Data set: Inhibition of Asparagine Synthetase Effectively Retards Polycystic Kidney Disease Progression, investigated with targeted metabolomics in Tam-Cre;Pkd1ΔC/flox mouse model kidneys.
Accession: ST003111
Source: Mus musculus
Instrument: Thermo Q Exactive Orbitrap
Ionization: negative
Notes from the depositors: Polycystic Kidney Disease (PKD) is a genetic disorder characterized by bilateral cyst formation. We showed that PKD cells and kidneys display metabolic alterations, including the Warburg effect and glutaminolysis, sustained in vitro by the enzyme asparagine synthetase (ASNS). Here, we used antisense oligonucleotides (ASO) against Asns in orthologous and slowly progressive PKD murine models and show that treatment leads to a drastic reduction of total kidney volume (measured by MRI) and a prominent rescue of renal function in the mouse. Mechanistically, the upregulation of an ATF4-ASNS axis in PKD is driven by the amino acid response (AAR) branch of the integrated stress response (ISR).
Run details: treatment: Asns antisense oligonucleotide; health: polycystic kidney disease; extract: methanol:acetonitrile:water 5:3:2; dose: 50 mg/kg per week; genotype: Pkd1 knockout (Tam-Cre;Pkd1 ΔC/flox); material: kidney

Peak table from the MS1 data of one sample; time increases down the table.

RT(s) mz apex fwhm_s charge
170 433.333 8.0e4 2 -
171 451.325 5.8e4 8 -
171 136.892 5.2e5 2 -
171 404.328 1.0e5 4 -
171 597.368 8.4e4 8 -
171 471.333 7.4e4 4 -
171 309.174 7.4e4 6 -
171 609.528 3.9e5 2 1
171 715.610 2.3e5 2 1
171 831.595 8.7e4 5 -
171 199.170 7.3e4 4 -
171 351.186 6.3e4 1 -
171 743.543 6.2e4 5 -
171 521.398 5.9e4 8 -
171 85.030 5.8e4 16 -
171 337.205 1.2e5 2 -
171 327.180 6.1e4 9 -
172 547.422 1.4e5 3 -
172 273.134 1.0e5 7 -
172 752.551 7.5e4 5 -
172 127.001 6.7e4 22 -
172 287.223 5.5e4 1 -
172 635.544 3.7e5 2 1
172 538.377 7.4e4 2 -
172 84.948 6.9e4 9 -
172 164.021 6.9e4 4 -
172 393.287 5.5e4 8 -
172 861.550 6.8e5 4 1
172 78.919 4.5e5 3 -
172 327.254 1.6e5 2 -
172 464.315 1.3e5 6 -
172 804.576 1.1e5 18 -
172 759.566 1.1e5 12 -
172 572.482 1.1e5 11 -
172 354.247 1.0e5 5 -
172 724.521 1.0e5 3 -
172 846.616 9.6e4 2 -
172 816.532 9.2e4 3 -
172 923.494 8.7e4 5 -
172 836.581 7.5e4 19 -
172 783.500 7.3e4 6 -
172 867.551 7.2e4 7 -
172 890.592 6.9e4 12 -
172 776.556 6.4e4 8 -
172 596.348 6.4e4 6 -
172 680.550 6.3e4 2 -
172 512.290 6.3e4 8 -
172 487.419 6.1e4 13 -
172 419.338 5.9e4 8 -
172 700.529 5.7e4 6 -
172 73.030 5.2e4 8 -
172 227.056 5.2e4 2 -
173 106.041 3.6e5 1 -
173 391.262 7.7e4 2 -
173 792.530 7.4e4 7 -
173 902.522 5.2e4 8 -
173 415.306 1.5e5 2 -
173 389.282 1.2e5 2 -
173 485.348 1.7e5 2 -
173 271.119 6.6e4 6 -
174 99.009 6.7e4 4 -
174 737.536 5.5e4 3 -
174 473.403 5.3e4 4 -
174 389.326 4.4e5 5 -
174 598.532 2.1e5 4 -
174 713.494 7.1e4 6 -
174 311.296 6.4e5 4 -
174 268.236 3.5e5 4 -
174 381.337 1.9e5 2 1
174 798.508 7.9e4 5 -
174 741.508 7.5e4 9 -
174 677.449 7.2e4 28 -
174 203.056 6.5e4 5 -
175 725.493 7.4e4 11 -
175 243.124 7.5e4 24 -
175 74.025 5.2e4 6 -
175 78.919 5.1e5 14 -
175 597.529 4.7e5 4 -
175 641.591 1.5e5 4 1
175 312.299 1.4e5 5 -
175 724.485 6.5e4 2 -
175 526.294 5.6e4 4 -
175 760.569 5.3e4 6 -
176 389.296 4.5e5 11 1
176 399.097 2.7e5 2 -
176 459.118 1.7e5 2 -
176 375.278 6.9e4 8 -
176 837.585 6.5e4 2 -
176 521.387 5.9e4 5 -
176 383.317 5.5e4 1 -
176 99.045 5.6e4 8 -
177 305.249 2.3e5 2 1
177 160.937 8.3e4 2 -
177 227.041 5.5e4 3 -
177 136.863 1.6e5 5 -
177 618.485 1.3e5 19 -
177 159.942 7.3e4 2 -
177 159.030 5.3e4 10 -
177 806.498 5.3e4 10 -
177 337.311 1.1e5 3 -
